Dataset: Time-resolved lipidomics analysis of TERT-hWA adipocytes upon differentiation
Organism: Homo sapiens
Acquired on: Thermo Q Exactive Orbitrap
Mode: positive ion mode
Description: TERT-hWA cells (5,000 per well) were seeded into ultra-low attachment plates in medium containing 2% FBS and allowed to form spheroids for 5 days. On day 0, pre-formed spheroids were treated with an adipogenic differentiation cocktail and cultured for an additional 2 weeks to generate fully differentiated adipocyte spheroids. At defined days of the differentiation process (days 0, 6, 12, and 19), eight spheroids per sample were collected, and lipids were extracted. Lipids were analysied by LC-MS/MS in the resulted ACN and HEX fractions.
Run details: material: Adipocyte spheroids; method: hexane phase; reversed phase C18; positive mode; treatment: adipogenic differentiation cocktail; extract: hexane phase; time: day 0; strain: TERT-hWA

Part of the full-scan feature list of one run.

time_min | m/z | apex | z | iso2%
0.19 | 438.7941 | 1.2e4 | - | -
0.41 | 293.2106 | 9.5e3 | - | -
0.46 | 326.2328 | 1.2e4 | - | -
0.46 | 601.4722 | 1.0e4 | - | -
0.55 | 452.8448 | 1.5e4 | - | -
0.59 | 271.1155 | 1.3e4 | - | -
0.59 | 428.1992 | 1.3e4 | - | -
0.59 | 346.2591 | 1.1e4 | - | -
0.64 | 301.2933 | 1.2e4 | - | -
0.77 | 383.2045 | 1.9e5 | 1 | -
0.77 | 252.1613 | 1.8e5 | - | -
0.77 | 692.8355 | 1.5e5 | - | -
0.77 | 457.2780 | 1.5e5 | - | -
0.77 | 546.8316 | 1.4e5 | - | -
0.77 | 760.8229 | 1.3e5 | - | -
0.77 | 410.8569 | 1.3e5 | - | -
0.77 | 422.8825 | 1.3e5 | - | -
0.77 | 490.8700 | 1.2e5 | - | -
0.77 | 478.8444 | 1.2e5 | - | -
0.77 | 558.8581 | 1.1e5 | - | -
0.77 | 480.8417 | 1.1e5 | - | -
0.77 | 614.8186 | 1.1e5 | - | -
0.77 | 412.8536 | 1.1e5 | - | -
0.77 | 342.8692 | 9.7e4 | - | -
0.77 | 682.8058 | 9.0e4 | - | -
0.77 | 344.8660 | 5.8e4 | - | -
0.82 | 474.2915 | 1.6e5 | - | -
0.82 | 634.8767 | 1.5e5 | - | -
0.82 | 460.3112 | 1.4e5 | - | -
0.82 | 702.8638 | 1.2e5 | - | -
0.82 | 282.2078 | 8.5e4 | - | -
0.82 | 770.8502 | 8.0e4 | - | -
0.82 | 272.9447 | 7.7e4 | - | -
0.82 | 258.2068 | 7.4e4 | - | -
0.82 | 504.3386 | 6.9e4 | - | -
0.82 | 327.1798 | 5.8e4 | - | -
0.82 | 363.9302 | 3.9e4 | - | -
0.86 | 269.1366 | 1.9e5 | - | -
0.86 | 252.1810 | 1.9e5 | - | -
0.86 | 296.2072 | 1.8e5 | - | -
0.86 | 306.2281 | 1.7e5 | - | -
0.86 | 296.1899 | 1.7e5 | - | -
0.86 | 300.2783 | 1.5e5 | - | -
0.86 | 257.1363 | 1.3e5 | - | -
0.86 | 288.2174 | 1.2e5 | - | -
0.86 | 326.2534 | 1.0e5 | - | -
0.86 | 306.2430 | 9.8e4 | - | -
0.86 | 262.1653 | 9.6e4 | - | -
0.86 | 312.2182 | 8.5e4 | - | -
0.86 | 266.1967 | 8.1e4 | - | -
0.86 | 276.2174 | 7.6e4 | - | -
0.86 | 260.1496 | 7.0e4 | - | -
0.86 | 294.1919 | 6.0e4 | - | -
0.86 | 316.1759 | 5.1e4 | - | -
0.86 | 272.1495 | 4.1e4 | - | -
0.91 | 302.1595 | 1.7e5 | - | -
0.91 | 310.2229 | 1.2e5 | - | -
0.91 | 294.1551 | 1.2e5 | - | -
0.91 | 293.1965 | 1.1e5 | - | -
0.91 | 288.1808 | 9.1e4 | - | -
0.91 | 295.2278 | 7.8e4 | - | -
0.91 | 276.1810 | 4.8e4 | - | -
0.95 | 330.1915 | 1.3e5 | - | -
0.95 | 352.2851 | 1.1e5 | - | -
0.95 | 374.2179 | 6.1e4 | - | -
0.95 | 337.2346 | 5.4e4 | - | -
1.00 | 358.2217 | 1.8e5 | - | -
1.00 | 300.2537 | 1.8e5 | - | -
1.00 | 299.1832 | 1.7e5 | - | -
1.00 | 376.0603 | 1.7e5 | - | -
1.00 | 304.1762 | 1.3e5 | - | -
1.00 | 298.2378 | 1.3e5 | - | -
1.00 | 332.2434 | 1.1e5 | - | -
1.00 | 302.1966 | 8.9e4 | - | -
1.00 | 284.2224 | 7.9e4 | - | -
1.00 | 294.2282 | 7.5e4 | - | -
1.00 | 304.2122 | 7.4e4 | - | -
1.00 | 272.2223 | 7.4e4 | - | -
1.00 | 270.2067 | 6.2e4 | - | -
1.00 | 330.2641 | 6.1e4 | - | -
1.00 | 376.2335 | 5.7e4 | - | -
1.00 | 277.1774 | 5.6e4 | - | -
1.00 | 326.2328 | 4.2e4 | - | -
1.00 | 286.1650 | 4.0e4 | - | -
1.00 | 313.1634 | 3.1e4 | - | -
1.00 | 352.2491 | 2.9e4 | - | -
1.00 | 348.2024 | 2.8e4 | - | -
1.04 | 271.1884 | 2.0e5 | - | -
1.04 | 272.2587 | 1.3e5 | - | -
1.04 | 272.1859 | 1.2e5 | - | -
1.04 | 286.2016 | 1.2e5 | - | -
1.04 | 360.0879 | 1.0e5 | - | -
1.04 | 346.2228 | 1.0e5 | - | -
1.04 | 256.1908 | 9.1e4 | - | -
1.04 | 311.1855 | 8.2e4 | - | -
1.04 | 290.2844 | 8.0e4 | - | -
1.04 | 295.1536 | 7.3e4 | - | -
1.04 | 297.1694 | 6.6e4 | - | -
1.04 | 302.2329 | 6.2e4 | - | -
1.04 | 350.2178 | 5.8e4 | - | -
